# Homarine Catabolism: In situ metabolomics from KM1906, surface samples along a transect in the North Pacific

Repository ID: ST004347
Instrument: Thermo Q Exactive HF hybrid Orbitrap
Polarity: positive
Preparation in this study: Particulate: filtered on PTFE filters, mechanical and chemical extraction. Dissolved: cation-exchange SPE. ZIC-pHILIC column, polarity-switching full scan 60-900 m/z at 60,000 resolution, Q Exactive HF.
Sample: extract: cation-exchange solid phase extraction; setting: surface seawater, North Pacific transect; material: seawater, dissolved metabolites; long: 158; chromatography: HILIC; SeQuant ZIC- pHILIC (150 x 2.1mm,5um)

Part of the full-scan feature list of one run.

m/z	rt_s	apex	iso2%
111.039	772	2.0e4	-
227.561	772	1.8e4	-
278.995	774	2.6e4	-
77.039	774	2.4e4	-
91.051	774	2.1e4	-
112.087	774	1.8e4	-
252.045	775	1.7e4	-
416.847	776	1.8e4	-
130.958	776	1.7e4	-
474.894	777	6.9e4	-
240.918	777	6.4e4	-
280.899	777	3.3e4	-
457.879	777	2.9e4	-
452.881	777	2.6e4	-
358.877	777	1.9e4	-
478.865	777	5.5e4	-
78.956	777	4.6e4	-
140.143	777	1.8e4	-
212.033	777	1.8e4	-
380.900	777	1.8e4	-
250.892	777	1.7e4	-
96.958	778	1.0e5	-
315.920	779	5.1e4	-
316.954	779	2.5e4	-
314.886	779	2.2e4	-
88.087	779	2.2e4	-
218.895	779	2.0e4	-
360.324	779	1.8e4	-
203.956	780	1.1e5	-
204.033	781	2.6e4	-
298.909	781	2.4e4	-
380.858	781	2.4e4	-
258.916	781	2.2e4	-
322.867	781	1.7e4	-
77.039	782	3.0e4	-
296.918	782	2.8e4	-
304.937	782	2.8e4	-
239.070	782	2.0e4	-
170.154	783	1.9e4	-
234.918	784	1.2e5	-
